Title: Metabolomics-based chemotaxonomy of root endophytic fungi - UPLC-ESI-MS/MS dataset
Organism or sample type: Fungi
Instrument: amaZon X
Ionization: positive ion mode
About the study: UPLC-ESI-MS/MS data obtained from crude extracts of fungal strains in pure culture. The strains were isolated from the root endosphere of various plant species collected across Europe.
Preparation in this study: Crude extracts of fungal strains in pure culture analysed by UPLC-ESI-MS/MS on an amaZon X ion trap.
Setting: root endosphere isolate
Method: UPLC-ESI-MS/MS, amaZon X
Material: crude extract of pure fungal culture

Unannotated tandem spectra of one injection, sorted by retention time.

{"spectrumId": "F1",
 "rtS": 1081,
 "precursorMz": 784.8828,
 "mzs": [502.3574, 772.3354, 527.4200, 779.3188, 598.5668, 699.4607, 779.5848, 755.0845, 763.7591, 728.7322, 738.3328, 774.0842, 504.2336, 686.3579, 476.8358, 763.4290, 746.4097, 723.3505, 506.2093, 661.1400, 762.2700, 386.1469, 344.0853, 778.5275, 768.2117, 769.0239, 781.4760, 764.5467, 705.6349, 747.5878, 727.6155, 751.4675, 741.3359, 671.1158, 514.9924, 463.9286],
 "intensities": [100.0, 92.6, 90.6, 70.2, 68.4, 67.4, 65.1, 64.8, 64.7, 64.5, 64.2, 63.0, 62.5, 61.6, 61.2, 60.3, 59.0, 58.7, 56.2, 53.9, 53.8, 51.6, 49.2, 48.4, 47.8, 46.7, 46.0, 45.9, 44.9, 44.2, 42.8, 42.2, 41.8, 41.8, 41.5, 41.1]}

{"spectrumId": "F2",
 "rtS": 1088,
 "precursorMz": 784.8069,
 "mzs": [760.0051, 720.9389, 781.5294, 638.7719, 747.7417, 704.1782, 764.1066, 756.0711, 767.2280, 703.2875, 767.4435, 766.5380, 774.1467, 765.3821, 619.9289, 741.4204, 738.5870, 746.6571, 684.1786, 599.5883, 499.8615, 780.5850, 313.3016, 747.3139, 359.2096, 764.8975, 782.7440, 577.2734, 744.5827, 615.1810, 373.7416, 644.3348, 504.5562, 520.3391, 595.1475, 673.7100],
 "intensities": [100.0, 97.9, 78.5, 69.7, 69.5, 69.3, 67.6, 58.3, 57.1, 55.4, 51.5, 51.0, 47.1, 46.3, 44.7, 44.5, 44.0, 41.9, 41.4, 41.0, 40.6, 39.6, 39.1, 38.5, 36.8, 36.5, 35.3, 34.7, 34.7, 34.5, 33.3, 33.3, 33.0, 32.4, 32.2, 32.1]}

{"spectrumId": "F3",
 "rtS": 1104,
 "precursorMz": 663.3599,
 "mzs": [543.3340, 607.3405, 544.3586, 551.3149, 549.2874, 495.2389, 336.0824, 552.2432, 337.1469, 496.2281, 608.3367, 660.3343, 617.0263, 647.4775, 609.3844, 648.3412, 545.2015, 644.7783, 393.1155, 539.5232, 499.3645, 354.2059, 338.2700, 641.6841, 417.2093, 647.1888, 615.5456, 646.2984, 661.4083, 550.1692, 484.7719, 582.0635, 640.2604, 582.3100, 621.3033],
 "intensities": [100.0, 29.7, 26.1, 24.8, 18.0, 14.6, 12.7, 11.6, 8.5, 7.8, 6.6, 4.7, 4.5, 4.5, 4.1, 3.8, 3.5, 3.2, 2.9, 2.9, 2.9, 2.8, 2.5, 2.5, 2.4, 2.4, 2.3, 2.3, 2.2, 2.2, 2.1, 2.1, 2.0, 2.0, 2.0]}

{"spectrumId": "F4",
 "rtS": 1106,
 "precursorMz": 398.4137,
 "mzs": [310.0572, 210.8798, 380.1178, 320.1184, 364.2662, 351.0360, 338.2366, 392.7088, 296.3535, 253.0894, 240.0192, 380.3185, 373.7376, 225.1988, 394.7269, 384.8972, 382.3262, 352.1137, 183.1222, 251.9906, 379.1454, 358.9908, 149.0048, 212.0942, 370.6548, 188.9591],
 "intensities": [100.0, 48.9, 48.5, 43.1, 37.9, 36.4, 35.1, 34.0, 32.8, 30.3, 29.3, 29.1, 25.2, 24.9, 24.7, 24.6, 23.8, 23.3, 21.7, 21.5, 21.1, 20.2, 19.9, 18.8, 18.6, 18.2]}

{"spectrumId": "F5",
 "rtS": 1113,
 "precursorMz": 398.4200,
 "mzs": [310.0911, 393.0619, 391.8469, 380.2620, 327.2396, 369.2737, 211.9327, 210.8256, 364.2114, 253.2120, 316.0530, 239.9591, 299.9174, 323.8654, 367.3030, 253.0264, 311.2087, 271.2044, 240.9405, 332.2134, 339.2263, 357.7443, 383.2368, 378.8367, 335.9235, 280.9280, 379.2577, 362.3029, 379.8349, 393.9158, 291.2405, 378.0219, 197.9367, 391.1467],
 "intensities": [100.0, 59.5, 53.7, 50.8, 33.6, 33.5, 33.4, 33.3, 32.7, 28.6, 25.1, 24.5, 24.4, 24.3, 22.5, 22.4, 22.0, 21.7, 21.6, 21.4, 21.3, 21.1, 21.0, 20.7, 20.1, 19.8, 19.8, 19.7, 18.6, 18.4, 18.2, 18.0, 18.0, 17.6]}

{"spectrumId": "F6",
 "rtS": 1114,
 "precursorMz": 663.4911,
 "mzs": [543.3903, 607.2979, 551.2815, 544.3091, 552.2926, 336.1532, 495.2020, 549.2501, 496.1712, 647.3926, 608.2564, 576.0057, 615.8881, 550.1841, 545.3823, 648.2937, 585.1194, 571.6899, 583.2098, 562.5979, 622.8968, 407.2719, 377.0842, 497.2198, 642.9481, 549.7731, 640.7932, 591.4551, 525.1786, 617.7376, 627.5217, 623.4778, 449.1907, 565.7114, 578.6469, 414.2728],
 "intensities": [100.0, 61.4, 42.0, 36.3, 19.7, 17.0, 15.3, 15.2, 12.4, 10.4, 8.6, 8.2, 7.1, 6.5, 6.4, 6.1, 5.4, 5.1, 4.4, 4.3, 4.3, 4.3, 4.1, 3.9, 3.9, 3.7, 3.7, 3.7, 3.7, 3.6, 3.6, 3.5, 3.4, 3.4, 3.3, 3.3]}

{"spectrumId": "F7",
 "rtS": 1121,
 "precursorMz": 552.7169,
 "mzs": [361.8817, 523.5006, 494.9958, 491.2167, 492.7230, 492.0208, 493.2496, 521.0605, 362.7661, 500.5182, 471.7059, 455.2585, 493.0289, 494.4169, 524.6659, 359.8017, 491.4623, 492.2374, 499.0982, 473.0744, 534.2543, 496.0453, 497.2024, 491.7460, 523.8851, 511.2246, 452.9675, 451.2948, 235.1232, 523.0510, 477.6985, 474.0691, 317.8344, 533.8992, 494.1101, 449.3978],
 "intensities": [100.0, 23.3, 21.3, 19.0, 16.7, 16.5, 15.6, 14.5, 14.4, 12.8, 12.5, 12.1, 11.0, 10.9, 10.8, 10.2, 9.9, 9.3, 9.2, 9.2, 8.5, 7.6, 7.3, 7.3, 7.2, 7.2, 7.1, 7.0, 7.0, 6.8, 6.7, 6.7, 6.6, 6.6, 6.4, 5.9]}

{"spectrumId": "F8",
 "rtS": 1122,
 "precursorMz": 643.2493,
 "mzs": [542.7134, 596.7621, 197.1487, 633.7836, 550.7603, 552.9330, 585.0098, 594.5359, 565.3037, 615.4625, 569.5695, 602.8656, 597.5332, 632.2099, 596.0686, 618.8141, 334.1091, 620.4324, 582.2094, 553.1749, 503.3343, 560.5884, 568.8032, 318.7767, 507.7921, 462.8622, 567.6469, 640.1155, 353.7496, 406.8656, 560.1909, 508.7992, 564.4294, 505.0859, 598.6780, 215.1157],
 "intensities": [100.0, 84.6, 84.3, 82.5, 78.9, 75.3, 60.9, 60.0, 58.3, 58.3, 58.2, 55.7, 50.3, 49.8, 48.3, 47.3, 45.5, 45.1, 42.1, 41.5, 41.4, 40.8, 40.7, 40.3, 39.1, 38.7, 37.3, 36.6, 36.0, 35.4, 34.7, 34.3, 34.3, 33.8, 33.1, 32.9]}

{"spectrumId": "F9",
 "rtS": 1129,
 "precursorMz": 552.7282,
 "mzs": [361.8576, 552.7291, 491.0591, 534.2720, 491.5041, 493.5143, 491.8101, 490.7779, 523.5510, 492.5184, 492.2008, 494.0771, 523.2656, 363.8662, 524.1582, 471.6508, 495.1463, 525.0583, 543.1082, 499.1982, 476.1558, 494.5532, 522.6093, 516.5295, 362.8006, 498.4078, 477.4619, 492.6943, 472.8918, 505.3265, 453.1575, 523.7593, 455.1970, 525.6437, 535.1969, 507.1177],
 "intensities": [100.0, 44.5, 21.4, 20.4, 18.2, 18.0, 17.6, 16.2, 14.2, 14.1, 13.2, 13.0, 12.3, 10.9, 10.6, 9.6, 8.9, 8.7, 8.4, 8.3, 8.3, 8.2, 8.0, 7.6, 7.3, 7.3, 7.2, 7.2, 7.0, 6.8, 6.6, 6.4, 6.1, 6.1, 5.9, 5.9]}

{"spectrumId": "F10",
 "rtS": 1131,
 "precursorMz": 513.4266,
 "mzs": [492.3250, 505.3223, 487.3967, 504.0541, 485.6755, 486.4940, 455.1500, 510.1033, 434.2008, 493.1866, 493.7316, 504.4150, 494.1378, 504.8004, 506.5277, 505.7578, 473.2062, 495.2761, 491.5386, 484.4456, 510.5717, 508.3204, 503.0714, 507.3389, 487.7790, 507.8020, 466.0052, 490.7820, 496.3195, 453.0804, 497.0578, 462.1469, 424.6974],
 "intensities": [100.0, 70.9, 66.8, 62.8, 57.2, 51.1, 46.7, 43.6, 42.1, 39.7, 37.2, 36.5, 34.4, 34.2, 33.1, 32.5, 32.4, 31.2, 30.9, 29.0, 27.8, 26.2, 25.0, 24.4, 23.0, 22.4, 22.4, 20.9, 20.6, 20.4, 20.3, 19.9, 19.4]}

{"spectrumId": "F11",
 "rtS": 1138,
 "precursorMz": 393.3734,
 "mzs": [268.1191, 251.2173, 376.2813, 267.1020, 335.2171, 384.8718, 334.0716, 269.2072, 250.1930, 371.7199, 377.2141, 293.1943, 155.0733, 266.1348, 211.1361, 235.0421, 331.9870, 374.2487, 372.3033, 296.2321, 309.1711, 270.2094, 363.3518, 241.1754, 185.0655, 212.7718, 279.2094, 223.2017, 366.2719, 336.1530, 365.7079, 359.1467, 379.3652, 375.2739, 196.9902, 371.4207],
 "intensities": [100.0, 69.4, 33.6, 33.5, 29.0, 28.8, 28.6, 28.1, 21.0, 16.0, 15.5, 15.3, 14.8, 14.1, 14.0, 13.7, 13.5, 13.4, 12.7, 12.5, 12.5, 12.5, 12.3, 12.0, 11.2, 10.9, 10.9, 10.7, 10.1, 10.0, 10.0, 9.9, 9.9, 9.5, 9.5, 9.4]}

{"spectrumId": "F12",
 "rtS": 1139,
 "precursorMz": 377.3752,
 "mzs": [251.1337, 252.0774, 253.1667, 159.1476, 197.0989, 157.0469, 209.1295, 210.0719, 375.8279, 171.1038, 362.0972, 293.0987, 185.1662, 356.1808, 199.1434, 266.0638, 335.0538, 323.2549, 320.8168, 248.9991, 183.0895, 149.1048, 269.1297, 234.9329, 337.9282, 294.2519, 141.9902, 250.1306, 359.8326, 141.1077, 155.0533, 359.0433, 238.2717, 361.2366, 332.0535, 355.1468],
 "intensities": [100.0, 36.5, 32.2, 31.2, 30.5, 28.4, 21.2, 19.7, 17.4, 14.6, 14.5, 14.1, 14.1, 12.5, 12.5, 12.4, 11.0, 10.5, 10.5, 10.4, 10.3, 9.6, 9.0, 9.0, 8.6, 8.4, 8.3, 7.7, 7.7, 7.3, 7.0, 6.9, 6.8, 6.7, 6.7, 6.7]}

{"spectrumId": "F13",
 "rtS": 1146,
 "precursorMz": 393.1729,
 "mzs": [268.1257, 376.3513, 134.1193, 335.0126, 149.0201, 269.0949, 309.2406, 363.1782, 251.1349, 281.1470, 342.0860, 375.2837, 279.8157, 257.0916, 305.1474, 237.1202, 150.0259, 283.3339, 312.3032, 200.0531, 306.2406, 167.0809, 267.2066, 370.8058, 379.2405, 213.1153, 272.2408, 279.2386, 240.9278, 348.0634, 174.0528, 214.1153, 145.0842, 164.1468, 236.1468, 366.9907],
 "intensities": [100.0, 53.2, 48.3, 42.4, 40.8, 38.3, 37.3, 32.5, 32.4, 29.0, 28.8, 28.5, 27.2, 26.5, 26.0, 25.2, 25.1, 24.3, 23.8, 23.4, 22.0, 20.6, 20.6, 20.6, 20.4, 20.3, 20.3, 19.2, 18.6, 18.5, 18.0, 17.3, 17.2, 16.5, 16.4, 15.9]}

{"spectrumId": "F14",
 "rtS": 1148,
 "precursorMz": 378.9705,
 "mzs": [159.0923, 309.2021, 295.2595, 211.1227, 359.0955, 171.1030, 283.3152, 253.1043, 218.9960, 354.8567, 296.3360, 282.0653, 252.0343, 293.3172, 155.0555, 323.1665, 366.3047, 255.0689, 187.1205, 185.0125, 145.0837, 306.2101, 163.0936, 160.0846, 225.0887, 231.1778, 253.3102, 271.1569, 320.2720, 343.2407, 206.8969, 361.8346, 133.0504, 229.1465, 227.2228, 148.1464],
 "intensities": [100.0, 90.3, 80.1, 77.7, 72.9, 64.9, 61.4, 60.1, 58.9, 58.6, 53.2, 52.2, 46.5, 44.4, 44.1, 43.6, 42.7, 42.6, 38.9, 35.5, 35.4, 35.4, 34.3, 34.2, 33.3, 32.9, 30.6, 30.0, 29.8, 29.3, 29.2, 28.6, 27.1, 27.0, 26.6, 26.1]}

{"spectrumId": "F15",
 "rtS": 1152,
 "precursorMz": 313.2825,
 "mzs": [296.2844, 257.2675, 267.0864, 310.9920, 238.9900, 271.1164, 295.0607, 215.2095, 113.0842, 298.9283, 237.2061, 242.9905, 221.0535, 186.1154, 289.7717, 151.1364, 135.0844, 201.1159, 125.0533, 173.0840, 211.0217, 122.9899, 249.0533, 231.0530, 137.0166, 174.1133, 126.1465, 213.1451, 171.0849, 187.2391, 271.8014, 247.1110, 227.0502],
 "intensities": [100.0, 67.2, 61.0, 46.0, 43.7, 40.0, 34.5, 34.0, 30.1, 29.5, 29.0, 28.9, 27.4, 26.1, 22.9, 22.7, 20.6, 19.6, 19.4, 19.4, 18.0, 15.4, 12.5, 11.0, 9.9, 8.4, 7.6, 7.6, 6.6, 6.0, 5.9, 3.5, 3.2]}

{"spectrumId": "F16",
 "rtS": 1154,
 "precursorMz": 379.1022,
 "mzs": [253.1174, 157.0709, 295.2817, 171.0063, 309.2141, 334.1417, 255.2440, 362.1371, 183.1190, 293.0976, 150.0637, 225.1327, 233.0224, 159.9295, 307.2408, 191.0845, 337.2245, 268.9814, 199.0535, 274.0843, 211.8361, 165.1371, 211.0845, 189.2407, 128.0220, 331.9805, 171.1685, 180.9867, 237.1867, 375.0219, 295.9683, 282.2476, 195.1173, 243.1156, 291.9282, 376.7776],
 "intensities": [100.0, 68.3, 67.2, 56.7, 53.3, 43.3, 36.8, 36.7, 25.7, 25.3, 24.9, 23.8, 23.4, 22.1, 20.6, 20.5, 20.1, 19.0, 19.0, 18.5, 18.4, 18.3, 16.9, 15.3, 14.5, 14.0, 13.9, 13.3, 13.2, 12.9, 12.8, 12.1, 12.0, 11.4, 11.4, 11.2]}

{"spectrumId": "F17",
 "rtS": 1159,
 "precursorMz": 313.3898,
 "mzs": [257.1278, 289.7556, 159.0532, 123.0486, 227.0535, 139.0846, 267.2314, 295.2106, 187.0843, 296.3151, 243.2737, 298.1183, 271.2091, 129.0211, 230.9590, 196.9905, 229.1146, 145.0510, 254.0530, 294.0830, 163.1137, 297.8955, 276.7708, 128.0821, 188.2397, 138.1142, 288.8646, 243.0166, 148.8618, 103.0170],
 "intensities": [100.0, 88.9, 81.6, 74.3, 58.7, 54.3, 52.9, 52.2, 48.3, 46.4, 44.0, 40.0, 33.0, 27.3, 23.9, 18.8, 17.5, 16.8, 16.7, 16.5, 15.5, 12.6, 12.1, 10.1, 9.9, 9.8, 9.3, 8.6, 7.7, 5.9]}

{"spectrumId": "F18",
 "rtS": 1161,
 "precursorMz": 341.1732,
 "mzs": [286.2407, 265.2184, 285.2319, 317.0984, 281.9594, 309.2406, 263.0220, 321.2524, 111.0954, 109.1466, 196.9906, 280.9594, 322.1268, 257.3031, 246.0218, 311.8033, 294.8963, 120.9909, 297.0842, 323.2082, 334.7722, 317.7092, 247.1973, 326.8965, 149.1408, 189.1026, 338.9278, 328.0211, 324.2402, 153.1155, 248.8959, 244.8344, 268.9578, 144.9911, 228.1449, 250.1139],
 "intensities": [100.0, 99.4, 75.9, 71.5, 65.6, 63.7, 59.4, 53.5, 51.6, 51.4, 51.0, 49.7, 49.4, 44.1, 39.9, 37.1, 34.3, 33.2, 29.2, 29.1, 27.4, 23.8, 21.3, 21.1, 19.9, 19.2, 19.2, 15.9, 15.0, 14.6, 14.2, 13.6, 12.1, 11.5, 9.8, 9.1]}
